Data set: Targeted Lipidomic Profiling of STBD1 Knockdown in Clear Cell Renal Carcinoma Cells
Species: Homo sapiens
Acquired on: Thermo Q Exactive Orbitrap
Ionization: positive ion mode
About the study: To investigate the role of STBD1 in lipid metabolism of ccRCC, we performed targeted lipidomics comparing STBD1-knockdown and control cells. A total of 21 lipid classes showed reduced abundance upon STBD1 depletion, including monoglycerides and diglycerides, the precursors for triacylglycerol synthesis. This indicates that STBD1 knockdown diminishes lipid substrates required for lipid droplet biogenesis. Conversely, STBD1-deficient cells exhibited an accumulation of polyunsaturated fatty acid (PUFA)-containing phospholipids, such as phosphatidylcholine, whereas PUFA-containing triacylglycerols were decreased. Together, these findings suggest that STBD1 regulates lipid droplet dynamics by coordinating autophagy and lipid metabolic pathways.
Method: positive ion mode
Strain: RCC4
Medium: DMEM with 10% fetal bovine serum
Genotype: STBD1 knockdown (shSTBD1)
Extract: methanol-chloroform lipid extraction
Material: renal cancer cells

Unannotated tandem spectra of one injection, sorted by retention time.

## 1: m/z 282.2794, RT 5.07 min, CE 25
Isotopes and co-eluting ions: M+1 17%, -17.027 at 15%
282.2789,100.0
247.2430,26.1
158.0735,23.3
92.9089,19.5

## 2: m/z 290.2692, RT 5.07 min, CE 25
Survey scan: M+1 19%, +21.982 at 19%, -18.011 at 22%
290.2681,100.0
242.2465,14.6
122.0808,7.3
260.8973,5.8
193.9480,5.8

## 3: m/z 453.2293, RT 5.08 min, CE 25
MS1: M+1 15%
102.1283,100.0
97.4834,3.7
197.2583,2.3

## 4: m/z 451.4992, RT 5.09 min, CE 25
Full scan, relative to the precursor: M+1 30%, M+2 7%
451.4984,100.0
141.9319,6.6
140.9211,6.0
79.9257,5.9

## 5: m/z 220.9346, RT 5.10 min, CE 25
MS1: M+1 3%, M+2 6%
90.9773,100.0
97.4804,12.9
112.1776,10.4
75.4321,10.1
144.8133,10.0
98.1884,9.2
96.0015,8.5

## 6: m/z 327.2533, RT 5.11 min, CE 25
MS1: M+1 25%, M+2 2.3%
327.2526,100.0
127.1121,70.6
95.0861,65.7
133.0858,42.5
235.2030,42.3
83.0861,41.4
97.1016,37.8
135.1172,37.0
144.1705,30.5

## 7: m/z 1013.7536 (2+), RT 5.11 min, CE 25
117.0914,100.0
175.1331,61.2
115.0757,48.6
87.0445,43.3
99.0808,32.6
233.1742,27.4
97.4830,24.8
698.6645,18.5
108.0862,17.7
157.1223,15.0

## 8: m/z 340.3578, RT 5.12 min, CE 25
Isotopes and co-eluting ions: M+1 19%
340.3578,100.0
97.4795,5.5
153.4867,4.5
238.3405,4.3
101.4673,4.0
166.1443,3.9
83.3845,3.8

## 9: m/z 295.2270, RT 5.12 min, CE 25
266.8932,100.0
277.2162,73.5
164.9202,68.8
295.2254,62.1
202.0472,44.7
167.1431,44.4
177.1291,43.5

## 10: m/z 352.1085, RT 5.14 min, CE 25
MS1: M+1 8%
102.1282,100.0
83.9617,5.1
133.0251,5.1
101.0333,4.4
172.9107,4.4

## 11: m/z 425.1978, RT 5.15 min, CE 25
88.1126,100.0
220.9351,51.7
102.1281,35.4
288.9235,34.0
90.9772,30.7
363.2885,28.4
103.0431,27.0

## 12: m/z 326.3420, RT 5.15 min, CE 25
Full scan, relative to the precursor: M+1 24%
326.3417,100.0
97.4831,9.0
118.2955,5.0
186.7555,4.6
116.1705,4.4
314.3339,4.3
165.4398,4.2
92.7712,4.0
81.5473,3.9

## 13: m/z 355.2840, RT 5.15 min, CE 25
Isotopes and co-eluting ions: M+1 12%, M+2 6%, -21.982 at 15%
355.2831,100.0
97.4823,22.4
123.7756,20.3
155.1231,17.1
237.6818,16.7

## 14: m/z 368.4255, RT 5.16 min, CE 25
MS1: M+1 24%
368.4251,100.0
97.4831,11.8
114.6099,2.6
94.6947,2.4

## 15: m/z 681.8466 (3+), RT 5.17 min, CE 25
117.0915,100.0
115.0757,82.8
233.1749,56.4
175.1331,54.3
87.0448,46.8
97.4799,38.7
157.1224,37.7
108.0861,29.0
99.0810,23.2
99.3480,18.6

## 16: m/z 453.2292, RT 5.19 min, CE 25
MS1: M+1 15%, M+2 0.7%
102.1283,100.0
95.0862,3.0
316.8676,2.7
430.6784,2.2

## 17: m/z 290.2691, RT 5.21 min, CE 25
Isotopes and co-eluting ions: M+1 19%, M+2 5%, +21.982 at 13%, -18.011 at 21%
290.2677,100.0
242.2478,9.6
90.9771,9.2
277.8525,5.5
192.7803,5.2
84.9218,4.1

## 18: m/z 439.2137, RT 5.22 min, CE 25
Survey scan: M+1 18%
102.1283,100.0
88.1128,33.1
274.2371,8.6
128.8943,7.3

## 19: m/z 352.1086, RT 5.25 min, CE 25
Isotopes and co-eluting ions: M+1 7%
102.1283,100.0
97.4823,10.6
131.7275,7.9
340.8132,7.2

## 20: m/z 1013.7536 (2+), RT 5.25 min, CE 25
117.0913,100.0
175.1325,62.2
115.0758,57.6
87.0448,40.2
233.1761,38.8
108.0862,30.3
157.1225,28.7
101.0965,24.0
99.0808,20.9
2001.2549,19.7

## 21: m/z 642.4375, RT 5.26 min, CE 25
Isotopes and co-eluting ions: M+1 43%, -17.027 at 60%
119.0859,100.0
97.4823,25.5
455.3425,12.8
239.3306,11.5
98.4673,11.2

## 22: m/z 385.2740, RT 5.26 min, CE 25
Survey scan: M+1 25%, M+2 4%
385.2793,100.0
93.0707,70.7
79.0550,66.4
91.0547,64.3
119.0856,62.9
81.0706,56.7
316.8697,54.7
95.0864,52.5
121.8455,36.3
125.0874,32.1

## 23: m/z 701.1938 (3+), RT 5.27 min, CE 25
117.0914,100.0
233.1750,55.2
108.0862,52.5
175.1333,52.2
115.0756,51.2
87.0448,48.3
97.4850,42.1
1694.9987,38.5
2060.4224,37.6
638.1080,35.3

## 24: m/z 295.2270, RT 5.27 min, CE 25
295.2250,100.0
81.0704,95.0
164.9203,73.0
121.1009,71.7
266.8924,64.3
135.0807,58.7

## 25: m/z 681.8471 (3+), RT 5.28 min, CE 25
117.0913,100.0
175.1331,80.2
233.1748,48.7
115.0758,42.9
108.0860,39.9
87.0446,39.9
157.1224,33.8
99.0811,23.0
97.4830,22.1
291.2149,20.3

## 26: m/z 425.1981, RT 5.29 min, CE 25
88.1126,100.0
90.9772,61.6
102.1279,41.6
288.9203,35.7
220.9338,34.1
165.0291,28.3
328.8223,27.9
302.9893,26.8
85.0859,26.1
386.0710,26.1

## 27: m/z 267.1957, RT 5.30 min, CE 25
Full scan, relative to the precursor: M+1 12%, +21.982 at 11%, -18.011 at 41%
267.1948,100.0
98.9849,48.7
95.0496,45.8
112.0248,34.7

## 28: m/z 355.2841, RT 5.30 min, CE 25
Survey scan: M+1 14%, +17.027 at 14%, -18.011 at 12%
355.2832,100.0
97.1016,42.4
95.0859,33.3
263.8741,30.4
134.8856,27.4
224.0565,26.7

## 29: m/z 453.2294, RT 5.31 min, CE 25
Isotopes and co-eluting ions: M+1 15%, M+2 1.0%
102.1283,100.0
376.8641,3.3
142.8134,2.4

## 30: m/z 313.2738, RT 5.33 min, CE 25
313.2716,100.0
97.4796,67.5
170.1920,59.3
125.3157,59.2
174.5113,49.9

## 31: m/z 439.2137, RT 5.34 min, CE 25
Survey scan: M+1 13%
102.1283,100.0
88.1130,40.9
106.1305,5.9

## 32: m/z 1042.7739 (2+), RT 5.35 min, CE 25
117.0914,100.0
175.1335,42.6
87.0446,28.8
99.0808,28.5
115.0755,26.9
233.1742,26.3

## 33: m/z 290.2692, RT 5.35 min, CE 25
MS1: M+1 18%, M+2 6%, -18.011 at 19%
290.2677,100.0
242.2486,12.1
90.9775,5.8

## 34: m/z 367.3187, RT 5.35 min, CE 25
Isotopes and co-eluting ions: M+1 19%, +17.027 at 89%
367.3192,100.0
97.4839,36.9
111.3334,23.1
96.9016,22.0
80.4198,21.2
87.7820,20.4

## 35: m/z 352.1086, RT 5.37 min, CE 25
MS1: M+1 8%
102.1283,100.0
97.4838,10.1
88.8926,7.3
93.5432,7.2

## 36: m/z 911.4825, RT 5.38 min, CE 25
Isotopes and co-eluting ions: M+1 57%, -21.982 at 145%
911.4832,100.0
509.2051,71.4
527.2151,10.6
883.2304,4.7
300.2495,4.5

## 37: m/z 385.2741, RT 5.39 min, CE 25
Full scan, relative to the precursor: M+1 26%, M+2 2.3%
385.2726,100.0
93.0705,90.6
91.0549,74.5
81.0707,73.7
79.0551,56.3
131.0857,48.2
119.0861,39.0
107.0860,39.0
105.0706,38.1
95.0861,36.8

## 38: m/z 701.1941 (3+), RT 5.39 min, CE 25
117.0915,100.0
175.1333,49.1
115.0758,42.0
87.0447,33.1
233.1759,26.5
99.0810,22.2
157.1224,21.8
101.0970,19.3
108.0861,16.9
97.4834,16.5

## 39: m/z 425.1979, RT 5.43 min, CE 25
88.1127,100.0
288.9225,52.3
90.9773,51.8
222.2809,51.4
220.9356,48.8
348.2892,44.6
174.0419,38.5

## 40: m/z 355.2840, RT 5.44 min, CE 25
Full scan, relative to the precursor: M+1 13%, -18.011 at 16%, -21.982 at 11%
355.2830,100.0
91.0581,92.5
285.0094,83.2
81.0707,31.0
95.0858,26.1

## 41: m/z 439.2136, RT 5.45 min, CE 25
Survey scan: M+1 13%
102.1282,100.0
88.1130,40.5
97.4826,8.2
143.1725,6.5
174.5811,6.3
139.2632,5.8
411.5398,5.6
77.6651,5.0

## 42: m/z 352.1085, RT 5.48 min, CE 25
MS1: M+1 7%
102.1283,100.0
230.2902,13.2
94.8744,13.2

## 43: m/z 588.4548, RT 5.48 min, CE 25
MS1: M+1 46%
102.1283,100.0
263.2211,9.5
91.8779,7.4
406.1701,7.2
156.8042,7.0
235.7386,7.0
83.0459,6.9

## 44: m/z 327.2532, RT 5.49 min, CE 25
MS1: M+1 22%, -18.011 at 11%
127.1123,100.0
327.2523,94.4
109.1014,70.0
97.1017,57.2
81.0705,49.5
133.0862,49.2
89.0607,46.2
271.2266,39.8
95.0859,38.9

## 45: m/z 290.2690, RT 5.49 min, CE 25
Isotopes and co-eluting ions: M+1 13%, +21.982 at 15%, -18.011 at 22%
290.2671,100.0
242.2475,12.2

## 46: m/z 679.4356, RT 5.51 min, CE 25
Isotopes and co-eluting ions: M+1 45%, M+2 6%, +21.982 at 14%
217.0643,100.0
160.0431,83.5
335.1082,80.7
502.3893,55.3
220.0421,48.9
176.0713,29.1
528.8458,18.2
541.3617,15.2
603.3896,14.6

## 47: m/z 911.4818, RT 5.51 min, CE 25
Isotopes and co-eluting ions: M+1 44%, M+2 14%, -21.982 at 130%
509.2052,100.0
911.4802,50.9
76.0159,4.9
345.2515,4.4
480.0720,4.4
261.7795,4.3
167.1556,4.2
416.6712,4.2
152.9648,4.1
219.2771,4.1

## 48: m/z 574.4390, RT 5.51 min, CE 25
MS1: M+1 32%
88.1127,100.0
401.1568,14.1
265.7256,11.5
320.9380,10.9
87.9175,10.6
219.8073,10.5

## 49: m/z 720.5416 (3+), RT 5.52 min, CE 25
117.0917,100.0
175.1329,56.5
115.0757,52.4
579.4306,49.2
108.0861,40.9
87.0447,37.2
579.5236,36.6
157.1220,28.4
1214.7550,26.3
334.5990,25.7

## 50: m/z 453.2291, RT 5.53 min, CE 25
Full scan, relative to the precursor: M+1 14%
102.1284,100.0
254.9681,17.8
316.8711,16.2
293.1109,16.0
194.8580,14.0

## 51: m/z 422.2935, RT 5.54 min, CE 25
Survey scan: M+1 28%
394.2994,100.0
422.2913,48.2
376.2885,11.1
97.4824,9.3
209.4308,5.7
80.3644,5.1
96.7257,5.0

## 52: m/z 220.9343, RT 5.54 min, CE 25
90.9773,100.0
175.1517,5.0
76.1108,4.7

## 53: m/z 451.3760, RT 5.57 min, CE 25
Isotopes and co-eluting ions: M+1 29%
451.3767,100.0
404.2054,8.7
426.2533,8.5
86.9672,6.8

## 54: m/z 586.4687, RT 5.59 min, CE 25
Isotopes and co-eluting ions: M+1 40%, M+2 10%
586.4687,100.0
284.2948,58.9
88.0763,1.3

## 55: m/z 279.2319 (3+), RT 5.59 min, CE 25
80.9486,100.0
279.2324,68.4
97.4817,15.8
261.2206,15.0
90.9774,10.0
149.0238,9.3
243.2106,8.9
95.0862,8.7
121.1016,8.0
81.0707,7.9

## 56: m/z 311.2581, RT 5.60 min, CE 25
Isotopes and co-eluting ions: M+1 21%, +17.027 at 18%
311.2571,100.0
123.1174,56.5
95.0861,43.8
152.9565,43.2

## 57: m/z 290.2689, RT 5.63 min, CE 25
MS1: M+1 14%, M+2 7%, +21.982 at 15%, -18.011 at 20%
290.2679,100.0
242.2482,16.6
90.9774,8.3
221.9387,5.3
89.9930,3.9

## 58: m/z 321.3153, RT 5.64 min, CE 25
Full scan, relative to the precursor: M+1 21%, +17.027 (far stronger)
321.3146,100.0
97.1017,56.4
81.0710,26.1
118.0332,22.7
248.1807,21.2
78.9919,18.9

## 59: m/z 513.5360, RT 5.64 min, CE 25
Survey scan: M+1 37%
284.2948,100.0
256.2635,99.5
513.5365,33.0

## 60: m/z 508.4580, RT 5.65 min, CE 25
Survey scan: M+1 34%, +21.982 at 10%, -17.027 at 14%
89.0602,100.0
133.0866,78.8
224.8145,42.0
238.1320,39.4

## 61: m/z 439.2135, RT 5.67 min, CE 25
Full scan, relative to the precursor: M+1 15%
102.1283,100.0
88.1126,38.4
107.1539,13.1
136.5495,12.1
97.4814,11.8
223.6564,11.3
105.0889,10.7

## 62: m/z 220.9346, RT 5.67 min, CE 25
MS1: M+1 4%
90.9772,100.0
166.1404,6.6

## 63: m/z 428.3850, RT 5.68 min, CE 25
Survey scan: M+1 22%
125.9579,100.0
141.8770,93.6
269.1618,92.7
379.1924,83.7

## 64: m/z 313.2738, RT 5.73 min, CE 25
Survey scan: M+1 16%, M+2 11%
186.9128,100.0
313.2730,95.8
218.8458,83.7
252.9878,79.2
240.2722,77.8
271.0433,72.5

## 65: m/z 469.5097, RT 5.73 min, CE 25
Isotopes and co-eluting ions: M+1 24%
469.5105,100.0
256.2636,52.9
240.2676,27.6
284.2950,23.6
212.2372,20.1
258.2793,15.6
229.2202,15.0
230.2492,14.4
302.0868,12.5
238.2574,11.2

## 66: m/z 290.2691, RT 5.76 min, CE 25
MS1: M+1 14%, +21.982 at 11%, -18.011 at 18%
290.2681,100.0
242.2485,12.6
90.9771,10.2
105.0367,5.9
252.2948,5.8
105.8884,5.4

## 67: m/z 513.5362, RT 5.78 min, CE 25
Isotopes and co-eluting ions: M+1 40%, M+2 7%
284.2946,100.0
256.2636,99.2
513.5361,48.9
228.2326,46.8
312.3267,44.6
90.1018,9.7
179.0847,9.2
450.2153,8.5
259.3041,8.3
135.8472,7.0

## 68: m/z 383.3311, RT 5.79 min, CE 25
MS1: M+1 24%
383.3304,100.0
97.4816,10.3
81.0706,8.1
378.1292,6.4
100.5001,5.1

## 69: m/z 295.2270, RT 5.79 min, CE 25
164.9206,100.0
277.2168,68.8
90.9770,67.4
295.2263,66.3
266.8928,52.7
241.1970,40.3
221.0159,37.1
145.9777,35.7
190.0174,32.7

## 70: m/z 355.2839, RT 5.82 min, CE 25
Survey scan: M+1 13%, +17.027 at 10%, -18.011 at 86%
355.2846,100.0
91.9944,20.7
95.0858,19.4
90.8746,18.6

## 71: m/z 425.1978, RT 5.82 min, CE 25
220.9337,100.0
88.1127,96.8
90.9771,61.0
102.1281,59.2
235.1425,39.6
199.0681,35.2
172.8784,34.3

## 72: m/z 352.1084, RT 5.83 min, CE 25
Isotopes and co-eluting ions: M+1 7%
102.1283,100.0
322.3616,3.6
84.9805,2.5

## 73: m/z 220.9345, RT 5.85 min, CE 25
90.9773,100.0
151.1116,9.2

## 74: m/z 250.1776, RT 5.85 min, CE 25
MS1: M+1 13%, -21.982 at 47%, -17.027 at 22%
250.1777,100.0
241.9877,11.2
77.0073,8.3
225.7964,7.7

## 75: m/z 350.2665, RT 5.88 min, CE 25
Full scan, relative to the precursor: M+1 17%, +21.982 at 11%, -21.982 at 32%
304.2610,100.0
350.2650,81.0
97.4809,33.7
84.0763,32.3
105.5102,31.8
138.5106,30.7

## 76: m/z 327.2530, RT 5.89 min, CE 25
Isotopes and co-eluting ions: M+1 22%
327.2525,100.0
127.1119,89.1
89.0605,84.5
238.1218,41.9
109.1021,37.2
79.8844,36.0

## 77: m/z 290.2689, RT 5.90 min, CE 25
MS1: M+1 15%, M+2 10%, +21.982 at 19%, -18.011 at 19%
290.2675,100.0
242.2474,14.2
90.9773,13.9
182.1706,8.2
278.7270,7.0
219.8074,6.2

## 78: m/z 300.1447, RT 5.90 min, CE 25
300.1446,100.0
120.6252,5.0

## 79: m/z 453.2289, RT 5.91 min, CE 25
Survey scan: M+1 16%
102.1283,100.0
97.4829,4.2
79.5029,2.3
97.9801,2.0

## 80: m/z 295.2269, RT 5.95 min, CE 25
266.8937,100.0
295.2263,94.5
277.2159,74.4
164.9206,62.5
151.8840,43.9

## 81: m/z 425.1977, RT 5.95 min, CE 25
88.1127,100.0
220.9348,72.2
90.9775,63.3
102.1283,37.7
288.9217,37.3
401.7503,27.2
99.1220,25.4
335.8325,25.3

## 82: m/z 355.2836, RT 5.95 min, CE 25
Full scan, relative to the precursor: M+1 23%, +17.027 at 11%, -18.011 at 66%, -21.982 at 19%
355.2810,100.0
258.9880,24.3
109.1010,22.4
266.2794,20.9
162.8275,20.2
145.8177,18.8

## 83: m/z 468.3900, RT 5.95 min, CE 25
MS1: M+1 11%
89.0603,100.0
133.0863,45.2
409.5048,44.4
420.8711,43.0
198.9447,42.4
164.9867,41.5
80.9444,38.7

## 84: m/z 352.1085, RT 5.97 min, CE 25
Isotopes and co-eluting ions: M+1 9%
102.1283,100.0
211.7596,2.8
299.3180,2.7

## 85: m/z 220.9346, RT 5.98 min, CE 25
90.9773,100.0
97.4802,11.3
148.6949,7.0
88.9839,6.8

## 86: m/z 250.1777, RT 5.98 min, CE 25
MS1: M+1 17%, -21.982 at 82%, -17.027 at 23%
250.1777,100.0
241.9883,18.1
243.8704,7.5
90.9990,7.1
130.8407,6.7
89.8854,6.6

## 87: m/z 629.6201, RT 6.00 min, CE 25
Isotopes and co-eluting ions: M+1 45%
284.2954,100.0
256.2631,79.3
312.3257,33.2
441.3224,9.7
82.0793,9.2

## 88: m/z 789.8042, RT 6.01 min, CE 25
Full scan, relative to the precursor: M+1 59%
789.8035,100.0
579.5187,40.6
184.0736,15.7
225.1715,12.8
658.2905,12.1
78.0594,10.5
388.8353,10.2
209.9237,9.6

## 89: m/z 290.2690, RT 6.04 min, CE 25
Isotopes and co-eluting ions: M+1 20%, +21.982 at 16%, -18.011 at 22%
290.2682,100.0
242.2477,14.3
90.9772,9.0
84.9329,4.6

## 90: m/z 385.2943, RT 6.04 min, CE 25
385.2912,100.0
266.8932,55.6
209.8709,43.9
85.1016,41.0
195.1162,34.5

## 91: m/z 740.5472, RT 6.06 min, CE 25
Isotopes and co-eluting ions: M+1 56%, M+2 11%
88.1127,100.0
119.0854,6.2
415.1435,2.6
362.6736,2.4

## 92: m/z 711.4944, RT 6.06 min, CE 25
184.0737,100.0
201.0626,36.5
472.8682,28.2
509.2257,26.5

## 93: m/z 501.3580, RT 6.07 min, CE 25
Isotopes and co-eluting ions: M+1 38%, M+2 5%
367.2827,100.0
111.0443,84.7
95.0495,42.5
375.0334,40.2
185.1774,38.7
297.1144,34.1

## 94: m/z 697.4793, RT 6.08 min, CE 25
119.0855,100.0
422.2260,46.9
271.8442,42.3
130.9917,36.9
372.9479,36.5
117.9244,35.5

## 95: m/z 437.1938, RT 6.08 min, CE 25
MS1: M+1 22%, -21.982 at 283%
437.1931,100.0
97.4807,8.0
90.9770,6.1
97.4859,5.7
159.2833,5.4
115.3209,4.9
88.9901,4.7

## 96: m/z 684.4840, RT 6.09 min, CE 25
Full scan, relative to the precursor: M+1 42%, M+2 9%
119.0859,100.0
239.2362,41.0
385.2935,30.9
359.0277,22.5
429.0913,18.6
355.0663,16.9
385.9482,16.2
397.1844,15.4
414.1386,15.2
150.9578,14.2

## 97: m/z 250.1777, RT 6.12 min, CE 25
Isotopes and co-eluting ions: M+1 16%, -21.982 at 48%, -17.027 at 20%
250.1776,100.0
133.9219,6.8
211.2278,6.4
175.1244,6.3

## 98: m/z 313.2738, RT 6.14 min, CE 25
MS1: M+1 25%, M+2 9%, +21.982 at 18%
313.2731,100.0
95.0861,27.9
85.9250,27.4
223.0520,25.2

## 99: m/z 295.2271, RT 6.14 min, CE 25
164.9208,100.0
295.2260,69.4
266.8933,66.2
95.0863,44.4
186.9236,36.6
259.2040,35.3
141.1813,30.8
278.2204,29.8
94.9980,29.1

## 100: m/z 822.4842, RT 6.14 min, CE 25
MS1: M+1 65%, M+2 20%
822.4752,100.0
184.0738,86.1
144.0123,23.0
405.6568,21.5
